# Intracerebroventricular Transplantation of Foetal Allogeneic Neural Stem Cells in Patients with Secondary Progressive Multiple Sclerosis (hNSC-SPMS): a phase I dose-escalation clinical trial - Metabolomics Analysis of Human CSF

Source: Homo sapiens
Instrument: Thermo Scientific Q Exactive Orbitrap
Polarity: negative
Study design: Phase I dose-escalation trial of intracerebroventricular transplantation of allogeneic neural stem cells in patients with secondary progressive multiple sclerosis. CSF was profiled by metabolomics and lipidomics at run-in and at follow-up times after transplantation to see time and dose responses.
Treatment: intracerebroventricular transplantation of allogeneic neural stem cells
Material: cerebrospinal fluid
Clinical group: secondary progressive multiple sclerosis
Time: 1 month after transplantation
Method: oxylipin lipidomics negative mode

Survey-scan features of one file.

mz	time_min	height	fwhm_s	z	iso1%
102.955	5.36	3.3e4	16	-	-
393.172	5.36	2.3e4	16	-	-
601.112	5.37	3.3e4	2	-	-
568.362	5.38	4.4e4	2	-	-
146.982	5.38	4.6e4	15	-	-
589.087	5.39	1.6e5	3	1	58
433.066	5.39	6.5e4	3	1	29
467.052	5.39	5.1e4	2	-	-
616.105	5.39	2.9e4	3	1	58
489.278	5.39	2.8e4	4	-	-
525.079	5.39	2.8e4	3	-	-
509.064	5.39	2.6e5	3	1	40
391.019	5.39	1.4e5	3	1	33
531.046	5.39	1.3e5	3	1	31
553.109	5.39	1.1e5	3	1	41
437.025	5.39	5.5e4	2	-	-
643.141	5.39	5.5e4	3	1	49
318.980	5.39	4.0e4	3	-	-
667.048	5.40	2.8e5	2	1	50
418.958	5.40	1.8e5	2	1	25
373.063	5.40	1.5e5	4	1	22
713.053	5.40	1.3e5	3	1	51
689.093	5.40	1.1e5	3	1	62
759.044	5.40	6.6e4	3	1	68
527.020	5.40	4.6e4	2	1	37
662.056	5.40	4.5e4	3	1	57
535.098	5.40	4.1e4	3	1	52
689.030	5.40	2.8e4	3	-	-
657.019	5.40	2.7e4	2	-	-
703.024	5.40	2.5e4	3	1	55
453.163	5.40	2.3e4	2	-	-
735.035	5.41	4.0e4	3	1	61
576.996	5.41	3.2e4	2	-	-
659.082	5.41	2.7e4	8	1	56
703.108	5.41	2.2e4	1	-	-
673.078	5.42	2.3e4	2	-	-
655.068	5.42	2.2e4	4	-	-
439.283	5.42	5.5e4	2	1	24
271.228	5.43	1.8e5	3	1	21
569.067	5.43	2.6e4	4	1	52
595.102	5.44	2.8e5	3	1	47
649.089	5.44	2.0e5	3	1	55
433.011	5.44	1.9e5	4	1	30
493.070	5.44	1.2e5	5	1	33
451.023	5.44	1.2e5	3	1	35
591.050	5.44	6.3e4	3	1	32
505.051	5.44	5.8e4	5	1	46
773.095	5.44	3.8e4	2	1	59
369.301	5.44	2.6e4	3	-	-
113.071	5.45	1.3e5	18	-	-
573.090	5.45	4.1e4	4	1	60
659.402	5.45	3.9e4	4	1	59
537.114	5.45	3.8e4	3	1	36
295.189	5.46	4.1e4	5	-	-
557.060	5.47	7.7e4	3	-	-
431.033	5.47	2.0e5	8	-	-
649.035	5.47	1.4e5	2	1	51
240.064	5.47	1.2e5	9	-	-
761.132	5.47	9.0e4	2	1	49
614.077	5.47	7.3e4	4	-	-
559.057	5.47	5.2e4	3	1	39
785.093	5.47	3.3e4	2	1	63
654.459	5.47	2.6e4	5	1	40
249.978	5.47	2.6e4	9	-	-
185.100	5.47	2.2e4	7	-	-
490.996	5.48	2.4e5	3	1	43
739.088	5.48	2.1e5	2	1	62
717.105	5.48	1.8e5	2	1	58
734.096	5.48	1.3e5	2	1	63
641.108	5.48	6.5e4	2	1	54
307.047	5.48	5.6e4	3	-	-
755.133	5.48	4.9e4	2	1	59
615.074	5.48	4.8e4	4	1	37
433.030	5.48	4.2e4	8	-	-
653.086	5.48	3.5e4	5	1	67
721.129	5.49	2.8e5	2	1	63
233.028	5.49	5.3e4	3	-	-
159.008	5.49	5.1e4	2	-	-
748.148	5.49	3.6e4	3	1	66
775.184	5.49	3.6e4	2	1	50
541.142	5.49	2.8e4	5	1	48
388.097	5.49	2.3e4	3	-	-
498.094	5.49	7.0e4	4	-	-
597.081	5.49	5.8e4	3	1	48
507.031	5.49	5.7e4	4	1	38
558.334	5.49	3.9e4	2	-	-
636.350	5.49	3.1e4	3	-	-
601.396	5.49	2.3e4	2	-	-
568.362	5.50	2.7e5	3	1	30
685.418	5.50	3.4e4	4	1	52
433.332	5.50	3.3e4	3	-	-
150.988	5.50	3.2e4	3	-	-
508.341	5.50	2.8e4	2	-	-
691.428	5.50	5.5e4	4	-	-
238.672	5.50	2.9e4	2	-	-
269.034	5.50	2.4e4	2	-	-
301.030	5.50	2.2e4	3	-	-
227.201	5.51	1.0e5	6	-	-
731.067	5.51	9.1e4	5	1	71
395.220	5.51	8.5e4	2	1	23
474.192	5.51	6.7e4	3	-	-
557.479	5.51	2.7e4	2	-	-
659.027	5.52	1.4e5	3	1	54
585.510	5.52	9.4e4	3	-	-
323.221	5.52	8.5e4	4	1	23
299.259	5.52	6.8e4	3	1	23
643.086	5.52	6.8e4	3	1	46
248.960	5.52	6.1e4	17	-	-
470.198	5.52	3.7e4	2	-	-
667.533	5.52	2.8e4	2	-	-
469.161	5.52	2.7e4	2	-	-
411.196	5.52	2.5e4	3	-	-
425.112	5.52	8.6e4	2	1	30
613.542	5.52	5.2e4	3	1	51
504.151	5.52	2.6e4	2	-	-
501.151	5.52	2.2e4	3	-	-
473.283	5.53	2.9e5	6	1	33
505.150	5.53	2.3e4	2	-	-
297.244	5.54	1.8e5	3	1	22
655.068	5.54	5.1e4	3	-	-
717.444	5.54	4.2e4	4	-	-
656.070	5.54	4.0e4	3	1	63
583.029	5.54	3.7e4	2	-	-
613.076	5.54	2.5e5	2	1	47
649.054	5.54	7.0e4	2	1	48
432.033	5.54	6.8e4	8	-	-
659.082	5.54	3.2e4	2	-	-
282.995	5.55	9.8e4	5	-	-
302.022	5.55	5.4e4	2	-	-
343.053	5.55	3.8e4	6	-	-
497.093	5.55	1.6e5	7	-	-
499.090	5.55	9.2e4	3	1	36
156.980	5.55	4.1e4	9	-	-
641.107	5.56	4.5e4	3	1	61
490.996	5.57	3.2e5	2	1	44
445.085	5.57	2.9e5	2	1	38
557.060	5.57	2.4e5	2	1	48
739.088	5.57	1.9e5	2	1	56
723.128	5.57	1.4e5	2	1	54
721.130	5.57	1.3e5	2	-	-
785.093	5.57	1.2e5	2	1	57
722.130	5.57	1.1e5	2	-	-
387.097	5.57	1.0e5	3	1	31
775.184	5.57	7.1e4	2	1	66
649.034	5.57	7.0e4	1	1	61
755.133	5.57	6.5e4	2	1	36
775.148	5.57	6.1e4	2	1	49
748.146	5.57	5.3e4	2	1	62
747.120	5.57	2.7e4	2	-	-
773.024	5.57	2.3e4	1	-	-
463.096	5.57	2.3e4	2	-	-
734.096	5.57	1.9e5	2	1	66
524.080	5.57	1.4e5	2	1	36
611.115	5.57	9.6e4	3	1	48
449.043	5.57	8.6e4	2	-	-
759.115	5.57	8.6e4	2	1	45
457.317	5.57	6.3e4	2	1	32
627.056	5.57	4.2e4	2	1	44
163.061	5.57	3.9e4	2	-	-
565.016	5.57	3.5e4	3	-	-
480.309	5.57	3.4e4	2	-	-
729.087	5.57	3.1e4	3	-	-
741.121	5.57	2.9e4	2	-	-
740.122	5.57	2.8e4	2	-	-
685.152	5.57	2.8e4	1	-	-
165.018	5.57	2.6e4	5	-	-
770.132	5.57	2.3e4	1	-	-
112.984	5.58	2.9e5	4	-	-
657.047	5.58	1.1e5	3	1	53
489.278	5.58	6.9e4	2	1	38
145.049	5.58	4.5e4	11	-	-
411.158	5.58	4.5e4	7	-	-
473.306	5.58	2.6e4	2	-	-
507.149	5.58	6.0e4	1	-	-
157.086	5.58	4.7e4	17	-	-
469.161	5.58	3.8e4	2	-	-
503.149	5.58	3.1e4	2	-	-
187.133	5.58	2.2e4	10	-	-
523.062	5.59	6.9e4	2	-	-
199.133	5.59	4.9e4	2	-	-
227.165	5.59	3.2e4	16	-	-
538.185	5.59	2.6e4	2	-	-
585.117	5.59	2.6e4	2	-	-
230.945	5.59	2.5e4	1	-	-
474.162	5.59	2.4e4	2	-	-
477.162	5.59	2.3e4	2	-	-
537.114	5.60	3.5e5	2	1	45
375.024	5.60	2.6e5	3	1	28
269.212	5.60	1.2e5	5	-	-
407.265	5.60	9.8e4	2	-	-
509.010	5.60	9.5e4	3	1	42
573.091	5.60	9.3e4	2	1	51
302.985	5.60	8.5e4	4	-	-
451.058	5.60	8.2e4	2	-	-
429.195	5.60	7.7e4	2	-	-
627.147	5.60	7.6e4	2	1	45
583.119	5.60	7.2e4	2	-	-
519.103	5.60	5.5e4	2	1	47
515.052	5.60	4.7e4	2	-	-
473.160	5.60	3.9e4	2	-	-
257.176	5.60	3.8e4	7	-	-
659.547	5.60	3.3e4	2	-	-
418.959	5.60	2.8e4	3	-	-
185.081	5.60	2.5e4	8	-	-
139.006	5.60	1.5e5	4	-	-
667.534	5.60	8.8e4	2	-	-
345.032	5.60	4.8e4	2	-	-
506.151	5.60	4.4e4	2	-	-
727.086	5.60	3.2e4	1	-	-
340.203	5.61	6.3e4	18	-	-
253.217	5.62	1.2e5	3	-	-
241.217	5.62	1.1e5	5	-	-
659.027	5.62	8.5e4	2	-	-
351.252	5.62	5.5e4	9	-	-
537.133	5.62	2.5e5	4	-	-
120.825	5.62	2.5e5	3	-	-
461.389	5.62	2.4e5	2	1	44
525.111	5.62	2.4e5	3	-	-
115.405	5.62	2.3e5	2	-	-
281.016	5.62	2.2e5	2	-	-
431.123	5.62	2.2e5	3	-	-
550.131	5.62	1.9e5	3	-	-
635.055	5.62	1.7e5	2	-	-
537.417	5.62	1.6e5	2	-	-
301.006	5.62	1.6e5	2	-	-
555.097	5.62	1.1e5	3	-	-
120.959	5.62	8.4e4	3	-	-
560.149	5.62	7.2e4	4	-	-
121.058	5.62	5.7e4	2	-	-
301.023	5.63	3.5e5	3	-	-
549.131	5.63	3.2e5	3	-	-
112.984	5.63	2.6e5	3	-	-
639.127	5.63	2.5e5	2	1	49
339.002	5.63	2.4e5	3	-	-
460.836	5.63	2.3e5	2	-	-
633.057	5.63	2.0e5	3	-	-
393.071	5.63	1.8e5	3	-	-
208.976	5.63	1.7e5	3	-	-
653.089	5.63	1.4e5	2	-	-
375.059	5.63	1.2e5	2	-	-
120.942	5.63	9.3e4	3	-	-
226.986	5.63	9.0e4	2	-	-
546.131	5.63	8.4e4	2	-	-
526.108	5.63	9.3e4	3	-	-
567.161	5.64	1.2e5	3	-	-
477.073	5.64	1.0e5	1	-	-
529.104	5.64	1.6e5	3	-	-
507.914	5.64	1.1e5	3	-	-
538.132	5.64	8.8e4	2	-	-
510.320	5.65	1.9e5	3	-	-
506.917	5.65	1.3e5	2	-	-
450.043	5.65	1.2e5	1	-	-
449.044	5.65	2.1e5	3	-	-
537.078	5.65	9.9e4	2	-	-
495.048	5.65	8.7e4	2	-	-
195.014	5.65	5.8e4	3	-	-
579.179	5.66	7.2e4	1	-	-
162.893	5.66	3.4e4	7	-	-
367.264	5.67	8.4e4	2	-	-
134.893	5.67	6.8e4	5	-	-
505.050	5.67	5.4e4	1	-	-
725.087	5.67	2.7e5	2	1	60
509.010	5.68	1.4e5	2	1	48
312.499	5.68	2.8e5	3	-	-
164.818	5.68	2.5e5	3	-	-
165.261	5.68	2.2e5	2	-	-
313.655	5.68	1.8e5	3	1	31
734.096	5.68	9.0e4	2	1	69
238.673	5.68	8.7e4	3	-	-
718.107	5.68	8.0e4	2	-	-
490.998	5.68	7.9e4	2	-	-
222.679	5.68	7.1e4	3	-	-
707.076	5.69	3.1e5	2	1	64
672.147	5.69	2.0e5	3	1	67
581.050	5.69	1.9e5	2	1	42
164.820	5.69	1.8e5	2	-	-
136.047	5.69	1.4e5	3	-	-
717.106	5.69	1.0e5	3	-	-
445.333	5.69	9.6e4	2	-	-
210.066	5.69	9.3e4	4	-	-
697.170	5.69	8.1e4	2	-	-
239.445	5.69	7.7e4	2	-	-
133.068	5.69	7.4e4	2	-	-
223.376	5.69	6.4e4	2	-	-
150.988	5.69	5.6e4	3	-	-
297.582	5.69	5.5e4	2	-	-
703.182	5.69	4.7e4	2	-	-
145.050	5.69	4.1e4	3	-	-
117.927	5.69	4.0e4	4	-	-
315.057	5.69	2.9e5	2	-	-
167.019	5.69	1.9e5	2	-	-
285.065	5.69	1.7e5	2	-	-
211.063	5.69	9.2e4	2	-	-
241.039	5.69	8.8e4	3	-	-
301.041	5.69	8.7e4	2	-	-
169.034	5.69	6.9e4	2	-	-
583.027	5.69	6.6e4	3	-	-
207.087	5.69	5.4e4	2	-	-
160.892	5.69	4.0e4	2	-	-
211.046	5.70	1.2e5	2	-	-
499.365	5.70	8.4e4	3	-	-
283.086	5.70	6.5e4	2	-	-
265.148	5.70	6.3e4	6	-	-
313.497	5.70	5.4e4	3	-	-
379.269	5.70	4.9e4	8	-	-
595.102	5.70	1.0e5	2	-	-
243.053	5.70	7.6e4	2	-	-
299.259	5.70	7.4e4	2	-	-
227.022	5.70	5.5e4	3	-	-
539.432	5.70	5.1e4	4	-	-
500.367	5.70	4.9e4	1	-	-
195.810	5.70	4.7e4	2	-	-
745.118	5.71	1.4e5	3	1	75
596.102	5.71	6.5e4	2	-	-
156.894	5.72	2.4e4	2	-	-
432.032	5.72	4.4e4	6	-	-
475.132	5.73	3.3e5	2	1	45
521.137	5.73	1.9e5	2	1	37
613.076	5.73	1.7e5	2	1	51
785.054	5.73	1.6e5	4	1	78
749.077	5.73	6.0e4	5	-	-
433.029	5.73	4.1e4	2	-	-
739.104	5.73	3.4e4	2	-	-
523.062	5.73	3.4e4	3	-	-
741.102	5.73	2.5e4	1	-	-
795.148	5.74	2.3e5	2	1	70
659.027	5.75	2.3e5	3	1	57
669.121	5.75	1.2e5	2	-	-
734.066	5.75	9.5e4	6	-	-
121.039	5.75	9.0e4	2	-	-
373.063	5.75	5.8e4	5	1	22
204.940	5.75	2.2e4	2	-	-
313.238	5.75	2.8e4	3	-	-
597.081	5.76	1.8e5	2	1	42
507.031	5.76	3.3e4	2	-	-
701.166	5.77	3.0e5	3	1	58
423.009	5.77	1.7e5	2	1	34
522.325	5.77	1.3e5	3	-	-
589.070	5.77	1.1e5	2	-	-
771.116	5.77	1.1e5	2	1	63
477.343	5.77	4.6e4	4	-	-
414.997	5.77	2.9e4	3	-	-
612.710	5.77	2.6e4	2	-	-
419.051	5.77	3.4e5	3	1	28
539.093	5.77	1.4e5	3	1	37
304.964	5.77	1.4e5	2	-	-
519.835	5.77	1.3e5	2	1	46
347.011	5.77	1.2e5	3	-	-
538.096	5.77	1.1e5	2	-	-
695.166	5.77	1.0e5	3	-	-
465.056	5.77	1.0e5	3	-	-
699.149	5.77	1.0e5	3	1	59
681.151	5.77	5.6e4	3	1	60
466.057	5.77	5.5e4	2	-	-
415.092	5.77	5.3e4	2	-	-
393.017	5.77	5.1e4	2	-	-
389.059	5.77	4.7e4	3	-	-
712.165	5.77	4.3e4	2	-	-
641.015	5.77	4.3e4	7	1	66
715.182	5.77	4.3e4	2	-	-
232.924	5.77	3.5e4	1	-	-
716.182	5.77	3.2e4	2	-	-
467.053	5.77	3.2e4	2	-	-
274.972	5.77	3.1e4	2	-	-
713.057	5.77	2.3e4	3	-	-
696.147	5.78	2.1e5	2	1	49
571.111	5.78	1.2e5	2	-	-
463.096	5.78	1.0e5	2	-	-
710.166	5.78	8.8e4	3	-	-
572.112	5.78	7.7e4	2	-	-
573.110	5.78	7.0e4	2	-	-
593.479	5.78	5.1e4	5	-	-
735.064	5.78	5.0e4	5	-	-
301.006	5.78	5.0e4	2	-	-
444.102	5.78	3.9e4	2	-	-
450.079	5.78	3.8e4	3	-	-
625.167	5.78	3.7e4	3	-	-
688.150	5.78	3.3e4	1	-	-
113.034	5.78	3.2e4	4	-	-
343.053	5.78	3.0e4	3	-	-
680.155	5.78	2.9e4	3	-	-
739.192	5.78	2.9e4	3	-	-
305.964	5.78	2.7e4	2	-	-
563.130	5.78	2.2e4	3	-	-
773.205	5.78	7.3e4	2	-	-
746.168	5.78	7.0e4	2	1	59
774.206	5.78	6.3e4	2	1	61
211.046	5.78	6.0e4	1	-	-
150.988	5.78	3.8e4	1	-	-
154.061	5.78	2.7e4	5	-	-
113.023	5.78	2.3e4	2	-	-
182.046	5.78	2.2e4	2	-	-
719.150	5.79	3.4e5	2	1	62
732.067	5.79	3.0e5	5	1	74
164.818	5.79	1.9e5	2	-	-
210.066	5.79	6.6e4	4	-	-
238.672	5.79	5.6e4	6	-	-
312.498	5.79	4.5e4	2	-	-
169.034	5.79	3.2e4	3	-	-
141.029	5.79	2.3e4	2	-	-
